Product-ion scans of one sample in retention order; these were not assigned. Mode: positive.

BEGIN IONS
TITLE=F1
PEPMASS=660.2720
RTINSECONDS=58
97.028 17
115.038 8
131.056 4
132.102 4
133.049 6
152.058 5
182.118 4
200.128 11
211.062 6
218.137 12
228.122 17
246.133 100
247.137 19
378.175 11
510.215 5
597.254 5
642.257 5
END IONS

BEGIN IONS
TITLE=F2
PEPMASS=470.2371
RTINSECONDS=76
97.027 51
112.051 69
136.064 49
141.102 49
147.076 61
152.057 100
155.081 49
187.104 53
197.107 62
211.105 50
226.125 45
244.124 55
313.156 69
347.688 50
362.176 66
397.197 62
427.246 52
455.232 76
END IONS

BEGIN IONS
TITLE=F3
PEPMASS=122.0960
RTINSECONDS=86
77.038 25
79.055 39
95.048 11
96.995 6
99.947 5
103.052 52
105.043 14
105.070 100
106.046 5
106.074 12
END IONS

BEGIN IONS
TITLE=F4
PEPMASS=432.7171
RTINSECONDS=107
86.096 14
120.080 9
143.080 8
155.078 17
178.085 7
185.109 7
216.099 8
217.114 11
229.156 6
234.112 39
244.100 8
262.103 21
263.115 14
280.117 100
281.121 20
329.153 7
386.202 9
412.165 7
END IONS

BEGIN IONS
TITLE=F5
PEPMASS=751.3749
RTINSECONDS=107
129.102 10
155.087 19
167.081 10
244.167 21
291.103 10
293.034 9
301.180 16
352.161 15
392.096 9
451.204 12
467.063 10
473.107 10
526.294 11
554.586 10
605.418 12
672.539 9
710.875 11
751.372 100
END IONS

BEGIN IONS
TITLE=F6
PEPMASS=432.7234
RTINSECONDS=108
91.055 16
120.079 32
121.061 15
148.059 15
169.096 15
178.086 18
217.116 25
218.120 16
234.109 73
244.097 20
245.111 16
252.120 23
262.108 46
277.143 20
280.116 100
281.128 18
284.078 15
412.169 16
END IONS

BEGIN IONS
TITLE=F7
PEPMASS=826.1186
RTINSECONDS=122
188.070 44
205.097 16
622.028 100
623.032 22
823.417 4
END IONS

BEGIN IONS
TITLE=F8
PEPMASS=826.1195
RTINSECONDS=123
188.071 34
205.096 14
206.098 5
622.030 100
623.028 18
END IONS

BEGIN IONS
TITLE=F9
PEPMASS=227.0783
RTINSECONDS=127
84.042 26
84.959 15
86.095 74
102.986 10
110.072 11
116.070 100
117.936 10
145.930 10
146.962 12
153.954 15
155.063 10
168.016 11
182.059 15
183.108 56
189.026 12
204.965 15
210.171 11
215.131 13
END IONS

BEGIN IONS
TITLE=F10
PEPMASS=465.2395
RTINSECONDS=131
86.098 28
110.070 38
127.082 18
129.102 100
143.117 27
144.085 20
156.081 19
197.132 21
213.092 23
228.099 21
239.110 24
253.124 19
268.168 33
297.156 20
342.212 24
356.192 30
357.192 19
413.220 29
END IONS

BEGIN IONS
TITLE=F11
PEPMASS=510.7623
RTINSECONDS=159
84.080 19
86.098 28
129.102 27
136.075 15
139.120 18
146.062 16
159.093 35
170.064 21
183.147 20
188.070 100
205.099 44
211.144 17
229.152 18
292.147 18
310.215 18
312.161 19
318.175 24
360.161 16
END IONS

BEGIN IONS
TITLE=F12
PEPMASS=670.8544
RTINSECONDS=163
136.075 17
173.128 51
201.123 95
202.128 14
217.134 19
235.144 12
245.127 13
270.120 22
300.191 100
301.194 12
337.222 10
435.263 9
439.729 11
463.259 14
521.262 17
617.305 13
634.330 72
635.336 21
END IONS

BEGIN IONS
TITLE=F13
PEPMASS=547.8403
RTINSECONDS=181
84.045 11
86.096 100
192.135 12
211.135 16
231.169 62
232.174 14
309.957 11
332.189 11
334.171 17
362.227 21
376.215 70
376.717 26
377.207 12
418.759 26
432.756 22
442.919 11
479.244 11
547.845 15
END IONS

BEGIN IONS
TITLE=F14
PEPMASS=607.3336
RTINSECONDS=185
86.097 10
136.083 6
155.083 6
183.150 7
211.142 8
213.087 8
213.161 11
217.136 9
230.114 100
231.115 8
252.135 7
337.224 31
365.221 22
366.217 7
399.201 9
400.201 6
478.304 6
594.325 6
END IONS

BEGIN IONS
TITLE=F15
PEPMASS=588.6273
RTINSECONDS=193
86.096 23
136.075 19
173.128 83
201.124 100
211.143 10
217.132 11
244.129 38
245.130 9
300.189 30
301.196 15
392.689 10
407.178 10
429.695 12
467.728 10
515.750 11
529.747 18
530.258 11
540.747 11
END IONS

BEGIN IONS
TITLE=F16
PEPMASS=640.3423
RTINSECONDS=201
86.095 14
129.101 6
136.075 100
137.079 23
164.071 6
169.131 8
181.096 50
198.131 5
202.083 6
231.167 6
258.119 10
275.100 10
292.128 40
293.131 6
421.174 10
541.300 6
600.336 5
621.347 10
END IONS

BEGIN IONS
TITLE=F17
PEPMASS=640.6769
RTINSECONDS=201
86.095 25
102.058 8
119.051 10
136.076 100
137.080 13
169.136 7
181.099 38
182.097 8
227.106 9
231.173 13
275.102 17
283.148 8
292.130 59
293.138 9
311.144 8
421.169 12
579.980 8
640.670 8
END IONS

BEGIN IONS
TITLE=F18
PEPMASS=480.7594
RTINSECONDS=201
86.096 24
112.089 8
119.047 9
136.075 100
137.078 16
165.054 8
169.133 14
181.097 9
183.148 7
197.127 8
292.130 16
293.136 9
339.205 9
355.160 12
421.171 18
457.731 9
458.236 15
460.244 8
END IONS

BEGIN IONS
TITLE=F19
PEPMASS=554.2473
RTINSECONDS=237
116.088 1
213.083 1
253.107 1
265.137 1
299.058 1
325.982 1
356.122 1
365.200 1
377.285 1
393.185 1
413.267 1
474.219 1
484.257 3
518.218 4
522.266 1
536.233 10
537.239 2
554.245 100
END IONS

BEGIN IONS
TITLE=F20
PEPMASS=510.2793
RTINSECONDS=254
90.976 2
128.955 2
172.114 2
216.025 2
294.118 2
319.240 3
331.193 4
336.088 2
414.272 3
425.291 2
455.232 2
458.272 2
474.256 4
478.204 2
493.263 3
507.262 2
508.260 6
510.281 100
END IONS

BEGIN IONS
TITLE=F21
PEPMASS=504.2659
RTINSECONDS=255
142.951 5
223.121 7
233.077 5
234.939 6
275.109 5
276.108 6
324.056 5
357.892 4
394.108 5
421.092 7
424.251 7
442.284 7
448.839 5
455.233 5
464.243 5
468.237 10
486.258 14
504.267 100
END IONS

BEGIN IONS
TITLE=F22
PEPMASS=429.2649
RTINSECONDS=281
80.947 7
99.043 8
158.966 8
181.024 8
233.193 11
256.877 19
271.199 9
274.059 10
276.842 8
332.842 9
336.911 14
341.030 7
373.196 11
383.014 8
385.186 11
398.884 7
411.269 19
429.259 100
END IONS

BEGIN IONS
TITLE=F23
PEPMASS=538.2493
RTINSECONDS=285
86.096 8
128.954 12
140.070 10
140.089 8
254.943 8
260.015 9
291.191 11
296.918 10
372.865 8
384.011 8
455.552 11
464.991 10
500.223 8
517.369 9
520.150 8
520.245 15
521.244 9
538.250 100
END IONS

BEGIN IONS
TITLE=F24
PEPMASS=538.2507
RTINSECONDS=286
108.988 6
182.927 5
184.070 9
200.955 8
201.026 8
204.890 5
231.146 7
288.853 5
307.021 7
316.007 8
334.916 6
448.071 5
502.234 17
519.149 7
520.241 21
521.245 18
522.259 6
538.246 100
END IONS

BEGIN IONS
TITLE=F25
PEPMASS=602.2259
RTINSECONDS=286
99.988 17
128.955 8
200.950 9
240.173 8
330.171 15
332.015 12
332.855 8
379.711 10
390.867 10
474.865 10
500.246 9
528.963 9
544.270 100
545.274 52
546.284 10
576.785 10
578.244 17
596.243 11
END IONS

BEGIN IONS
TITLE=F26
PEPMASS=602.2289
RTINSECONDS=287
164.079 6
263.147 6
306.821 5
318.868 5
330.896 11
393.104 6
394.218 7
408.896 5
413.808 6
420.839 6
441.037 6
459.366 7
544.271 100
545.275 26
546.263 5
556.235 5
576.949 7
578.243 6
END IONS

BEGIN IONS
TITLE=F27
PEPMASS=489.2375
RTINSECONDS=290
80.949 39
82.944 15
113.001 11
143.091 11
213.163 12
237.146 11
355.268 14
393.218 13
429.222 12
430.253 11
431.275 100
433.249 14
435.246 11
447.239 74
453.258 95
454.260 20
465.254 51
466.251 29
END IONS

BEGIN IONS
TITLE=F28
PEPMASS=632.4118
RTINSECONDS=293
337.254 8
355.263 100
356.268 23
373.274 30
374.276 6
410.261 6
431.276 27
432.281 6
447.241 15
465.253 21
466.259 6
483.257 8
END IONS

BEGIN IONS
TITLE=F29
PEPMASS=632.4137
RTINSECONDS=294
355.263 100
356.268 33
373.272 20
374.276 10
431.276 27
432.273 7
433.281 4
447.242 13
465.254 27
466.255 5
END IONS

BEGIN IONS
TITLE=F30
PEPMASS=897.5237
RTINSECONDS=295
82.947 4
355.259 6
431.278 7
453.261 17
454.262 6
489.233 100
490.239 30
491.234 37
855.527 5
861.541 4
897.531 4
END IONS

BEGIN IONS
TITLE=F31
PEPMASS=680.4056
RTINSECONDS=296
227.074 8
229.178 9
355.264 100
356.264 34
373.279 37
374.284 9
410.252 7
431.275 11
437.767 13
441.307 17
447.224 11
447.517 7
459.789 7
465.263 12
563.792 7
596.403 7
642.342 8
643.212 8
END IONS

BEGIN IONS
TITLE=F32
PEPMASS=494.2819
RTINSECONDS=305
90.978 10
191.047 9
194.037 10
196.061 9
226.946 8
246.149 11
260.016 8
265.171 11
313.173 8
338.828 8
342.073 8
369.066 15
394.996 7
404.170 10
447.077 8
465.258 9
492.351 7
494.288 100
END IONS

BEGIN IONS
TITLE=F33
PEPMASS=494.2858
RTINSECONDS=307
102.061 9
121.025 11
132.984 10
133.980 9
200.962 9
206.973 9
306.926 9
326.891 10
331.126 10
353.131 11
358.966 11
367.925 13
372.892 10
375.751 11
447.246 11
465.260 14
465.292 12
494.282 100
END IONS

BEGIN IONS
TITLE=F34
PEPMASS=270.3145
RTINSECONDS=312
105.032 7
120.079 9
128.946 10
147.124 10
152.953 10
160.035 11
164.931 5
169.035 6
174.882 7
186.220 61
187.224 18
188.224 4
243.056 7
245.902 11
270.313 100
END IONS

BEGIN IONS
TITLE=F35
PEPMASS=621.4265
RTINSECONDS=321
230.929 7
269.946 7
290.932 9
309.953 16
331.960 10
334.949 7
371.963 7
373.970 8
393.972 23
413.975 17
455.989 12
457.983 8
475.990 12
477.990 35
540.007 100
540.988 7
558.018 24
621.423 8
END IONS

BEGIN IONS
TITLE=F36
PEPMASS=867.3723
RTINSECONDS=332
184.076 5
437.188 4
453.170 100
454.173 41
455.168 14
END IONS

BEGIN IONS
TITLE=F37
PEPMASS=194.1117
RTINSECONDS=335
90.126 7
98.057 8
98.986 9
105.033 6
107.048 60
108.960 6
135.044 100
135.084 5
136.043 7
136.950 5
137.057 9
142.964 5
190.929 5
194.115 13
END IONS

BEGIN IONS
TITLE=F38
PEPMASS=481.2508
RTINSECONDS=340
120.081 10
128.954 23
133.102 14
172.846 9
187.031 12
226.890 9
251.090 10
269.050 9
278.892 9
304.120 9
343.130 9
350.775 11
391.288 11
408.851 12
435.174 11
435.250 100
436.251 23
465.183 17
END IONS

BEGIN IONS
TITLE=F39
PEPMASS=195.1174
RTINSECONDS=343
82.926 8
91.053 8
98.059 10
107.051 86
118.925 11
124.089 12
135.043 100
136.048 12
137.048 9
168.907 12
179.028 12
END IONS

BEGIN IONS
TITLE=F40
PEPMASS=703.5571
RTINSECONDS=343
158.962 20
168.077 12
184.076 100
185.125 13
192.917 11
226.958 20
264.268 10
330.173 13
436.869 10
461.859 12
484.815 10
488.206 11
538.206 10
552.853 15
575.105 13
576.970 11
668.762 10
679.843 14
END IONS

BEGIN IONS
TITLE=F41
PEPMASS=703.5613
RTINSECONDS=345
87.102 9
158.962 17
178.921 11
182.050 12
184.073 100
200.942 10
211.920 10
226.950 32
306.094 15
341.170 12
361.203 9
368.327 12
369.125 12
384.874 10
412.880 13
506.980 10
508.806 9
644.583 9
END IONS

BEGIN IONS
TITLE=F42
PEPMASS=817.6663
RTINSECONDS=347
86.094 9
125.000 11
148.957 9
184.074 100
197.075 8
198.074 9
308.162 9
374.915 11
378.165 10
411.158 14
428.260 17
438.016 9
487.993 10
501.029 9
644.947 8
672.751 10
697.037 13
729.093 8
END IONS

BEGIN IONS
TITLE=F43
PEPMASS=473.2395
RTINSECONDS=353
80.947 53
82.944 29
136.077 7
200.942 8
361.149 11
413.257 12
415.283 41
416.296 11
422.733 10
431.246 27
432.254 10
433.292 20
437.150 10
437.264 100
437.314 8
438.265 29
449.260 24
468.275 10
END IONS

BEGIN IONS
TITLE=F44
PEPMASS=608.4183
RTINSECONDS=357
339.268 9
340.271 4
357.280 100
358.282 29
359.284 7
394.261 5
403.268 4
431.246 17
432.251 6
449.257 22
450.256 8
467.266 15
END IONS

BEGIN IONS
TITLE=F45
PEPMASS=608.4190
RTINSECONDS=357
339.271 5
357.278 100
358.280 23
394.266 6
412.777 7
415.276 6
431.250 13
432.257 5
449.262 17
450.262 4
467.266 10
END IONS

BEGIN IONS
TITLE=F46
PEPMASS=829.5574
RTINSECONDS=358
184.073 10
415.292 4
435.248 7
437.196 35
437.262 100
438.197 12
438.267 22
439.271 7
455.273 5
829.562 4
END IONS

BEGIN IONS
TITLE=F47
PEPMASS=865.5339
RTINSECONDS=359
80.947 18
437.267 22
439.267 6
473.239 100
474.238 14
475.235 16
505.258 4
END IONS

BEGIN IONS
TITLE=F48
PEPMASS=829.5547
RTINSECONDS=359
184.072 25
226.952 5
328.139 5
355.261 5
415.287 14
431.245 4
435.013 4
437.194 54
437.264 100
438.198 12
438.271 40
439.196 8
491.665 5
825.540 6
827.537 4
829.565 30
END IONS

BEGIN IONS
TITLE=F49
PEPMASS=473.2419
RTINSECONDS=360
80.948 86
82.942 13
83.061 11
140.072 10
144.070 8
208.120 10
289.201 9
356.187 8
395.221 15
415.283 47
416.293 11
431.246 21
433.297 8
437.262 100
438.266 22
449.259 30
456.314 8
468.277 12
END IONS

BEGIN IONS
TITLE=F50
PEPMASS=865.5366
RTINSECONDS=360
80.948 18
183.150 4
212.100 6
346.850 4
414.982 6
415.283 4
416.288 7
437.266 53
438.273 10
473.241 100
474.249 32
475.192 5
475.238 52
476.242 12
528.200 5
573.343 4
611.214 5
646.379 4
END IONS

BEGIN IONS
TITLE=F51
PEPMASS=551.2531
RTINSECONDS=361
90.975 6
158.965 8
159.119 5
162.905 13
229.187 5
357.280 6
361.176 6
361.241 5
395.229 6
415.281 16
416.284 7
431.144 5
437.263 100
438.270 26
439.275 5
450.260 5
505.257 8
507.228 5
END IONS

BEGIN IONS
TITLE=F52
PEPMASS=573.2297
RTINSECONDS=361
87.100 9
129.101 11
140.068 9
140.952 8
144.940 7
415.280 8
423.235 10
431.258 9
437.269 100
437.908 7
438.265 26
447.075 10
495.152 7
506.263 7
511.177 8
513.158 12
529.188 6
557.254 11
END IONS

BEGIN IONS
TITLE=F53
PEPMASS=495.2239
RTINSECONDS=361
191.025 6
215.058 7
260.924 7
357.279 8
361.134 6
379.236 7
405.155 9
436.255 7
437.054 11
437.265 100
437.361 10
438.273 12
439.255 7
441.220 9
453.244 6
455.289 10
493.250 7
495.223 9
END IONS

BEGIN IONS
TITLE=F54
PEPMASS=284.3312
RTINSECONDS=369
82.943 7
106.086 12
124.086 11
159.003 9
164.930 12
184.907 8
186.218 9
219.877 8
284.329 100
END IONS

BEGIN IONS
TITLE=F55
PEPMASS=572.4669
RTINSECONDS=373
119.999 9
128.954 13
148.931 7
193.142 9
233.163 8
242.937 8
253.206 9
264.930 6
291.043 8
304.979 9
330.205 7
352.830 7
368.131 8
455.234 12
459.249 8
476.976 8
555.341 7
572.471 100
END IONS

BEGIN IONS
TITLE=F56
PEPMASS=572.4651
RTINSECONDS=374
90.972 9
128.955 8
211.219 11
218.927 9
220.911 9
240.923 13
242.850 13
245.847 7
297.199 7
322.879 7
324.846 9
352.224 8
437.268 17
438.234 8
439.044 9
457.265 9
570.429 8
572.470 100
END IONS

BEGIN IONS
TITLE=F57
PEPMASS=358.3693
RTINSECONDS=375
83.083 7
90.977 6
91.058 9
95.017 5
95.087 12
105.067 10
109.098 9
145.104 11
151.152 7
159.115 11
162.134 6
163.149 6
194.128 6
196.141 6
221.148 7
229.192 7
339.270 7
358.368 100
END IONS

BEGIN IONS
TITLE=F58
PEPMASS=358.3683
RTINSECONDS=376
83.083 13
88.073 11
93.068 21
95.085 27
97.026 16
107.085 23
133.072 13
133.101 12
147.116 24
159.118 23
163.149 22
169.110 13
177.132 31
189.165 17
202.164 12
215.181 14
229.165 14
358.368 100
END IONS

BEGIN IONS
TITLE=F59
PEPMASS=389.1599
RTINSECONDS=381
85.104 13
91.054 16
211.023 37
229.038 23
229.064 17
230.033 21
247.048 100
249.047 12
250.045 10
269.047 16
287.056 31
288.066 22
305.063 37
306.065 13
323.076 47
324.076 20
325.076 16
355.266 16
END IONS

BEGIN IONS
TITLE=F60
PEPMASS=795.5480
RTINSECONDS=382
128.952 11
184.074 56
226.101 10
327.193 11
343.029 11
388.843 11
418.885 11
424.937 11
460.857 10
476.359 10
542.494 10
603.432 11
611.248 11
666.494 16
727.565 17
770.794 10
771.153 14
795.540 100
END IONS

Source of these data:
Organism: Cutibacterium acnes
Mass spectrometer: maXis
Sample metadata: method: polar C18 reverse phase, positive ESI, maXis Q-ToF; medium: fecal culture medium with bile salts; material: bacterial culture; extract: methanol; time: 72 h anaerobic incubation; strain: Propionibacterium acnes HL025PA2
Project: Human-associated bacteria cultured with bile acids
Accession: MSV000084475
